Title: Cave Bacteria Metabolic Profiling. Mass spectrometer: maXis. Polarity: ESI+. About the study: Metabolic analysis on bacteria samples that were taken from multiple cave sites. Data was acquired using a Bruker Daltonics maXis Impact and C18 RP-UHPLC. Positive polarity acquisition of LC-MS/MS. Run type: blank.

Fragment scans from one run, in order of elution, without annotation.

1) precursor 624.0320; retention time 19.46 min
123.994	1
184.888	1
287.948	2
289.945	2
329.959	1
331.956	1
351.961	2
353.951	1
373.979	2
393.972	4
394.974	2
413.978	3
415.973	2
455.989	2
475.991	4
477.990	6
540.004	15
541.011	2
558.018	2
621.932	1
622.029	100
624.032	3

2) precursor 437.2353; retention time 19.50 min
114.055	7
120.046	9
146.998	6
148.985	6
149.015	6
155.004	7
182.893	7
184.888	6
185.009	7
186.942	6
196.107	6
223.132	7
249.157	7
263.005	6
270.809	6
309.902	6
327.156	6
393.164	6
399.805	6
401.373	6
435.234	9
437.237	100

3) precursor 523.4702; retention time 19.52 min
97.099	41
109.098	56
111.121	62
137.136	47
140.071	39
172.097	56
201.003	49
208.105	36
236.040	42
250.879	36
252.872	38
256.929	41
259.138	36
300.973	46
320.869	41
342.103	39
396.287	50
418.216	36
435.103	37
474.241	41
481.293	56
523.468	100

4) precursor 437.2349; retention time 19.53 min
71.016	7
111.100	7
122.064	10
138.986	10
171.014	9
172.095	9
184.885	13
216.823	7
221.079	7
230.928	7
242.902	8
243.063	8
254.094	8
270.802	11
297.175	8
299.090	8
323.129	8
331.785	7
355.209	11
406.903	9
435.463	10
437.235	100

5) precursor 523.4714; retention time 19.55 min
109.101	88
158.962	44
184.885	82
196.113	37
260.946	40
276.167	40
297.974	46
304.872	42
306.715	48
336.972	40
360.171	40
360.681	42
390.865	40
401.875	38
423.076	45
439.342	39
464.744	39
474.410	42
479.211	40
481.062	46
491.886	41
523.468	100

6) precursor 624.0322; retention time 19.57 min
265.944	1
289.939	2
331.953	3
332.970	1
334.927	2
349.963	2
393.967	4
413.976	4
415.973	4
437.981	2
455.987	4
457.981	1
475.990	5
477.991	5
540.007	14
541.011	3
558.018	5
559.034	1
620.207	2
622.029	100
622.144	2
624.034	4

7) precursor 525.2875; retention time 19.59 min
111.114	4
132.985	5
172.099	6
190.994	6
209.009	4
217.972	4
226.895	5
233.840	5
240.116	4
240.913	4
242.184	5
268.162	5
282.877	5
307.136	5
365.799	5
398.229	5
404.825	5
418.948	5
500.080	5
513.870	5
523.469	11
525.288	100

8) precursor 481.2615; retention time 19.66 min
136.116	8
147.973	9
170.009	8
214.101	8
234.086	9
254.103	15
280.861	9
288.808	9
298.207	10
319.134	9
320.809	9
321.796	11
336.786	8
369.271	9
373.192	9
377.780	9
394.260	9
408.039	9
421.336	9
425.774	9
441.846	9
481.261	100

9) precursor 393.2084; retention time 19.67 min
97.967	13
113.006	14
118.966	12
140.005	14
149.022	18
150.037	12
165.031	13
171.004	12
174.988	15
184.983	17
213.055	11
226.938	12
227.057	12
232.980	11
250.759	11
265.234	12
269.045	19
270.946	13
327.165	15
331.181	13
383.749	14
393.209	100

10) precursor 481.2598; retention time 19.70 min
137.994	7
153.137	8
158.082	8
170.946	7
183.132	8
215.940	7
217.881	7
238.928	10
254.106	7
264.877	7
283.991	8
286.887	7
291.137	7
300.753	7
317.761	12
338.836	7
339.363	10
343.219	8
349.292	7
360.843	7
360.870	8
481.262	100

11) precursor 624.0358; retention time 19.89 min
287.950	1
289.941	1
290.925	2
309.949	2
329.960	1
331.953	3
351.956	1
353.957	2
373.960	1
393.969	3
396.957	1
413.978	2
415.972	3
455.985	3
475.996	3
477.989	5
540.005	16
541.008	2
558.015	6
622.029	100
622.122	2
624.033	3

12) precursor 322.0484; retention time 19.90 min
120.039	11
153.984	15
190.857	11
201.016	16
208.840	11
211.925	12
215.980	13
227.984	16
229.997	22
245.995	35
248.011	18
260.010	52
260.070	12
261.009	15
261.113	12
272.880	11
278.021	77
290.021	63
291.020	14
291.073	12
308.031	100
322.047	80

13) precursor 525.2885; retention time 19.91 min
141.101	8
142.946	10
220.907	13
246.812	9
248.899	7
286.940	8
295.953	8
318.335	8
324.021	10
342.089	9
377.370	8
383.921	8
388.428	10
391.829	9
391.884	8
398.352	8
406.807	8
417.834	9
445.847	8
453.271	8
467.792	9
525.289	100

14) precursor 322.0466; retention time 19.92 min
183.006	18
186.005	25
201.013	12
208.838	13
214.920	11
215.033	16
215.983	16
216.947	11
221.886	12
227.982	26
229.998	21
236.183	15
245.995	40
248.009	23
260.012	94
271.094	13
278.020	50
290.022	100
295.785	12
308.032	63
308.901	12
322.050	56
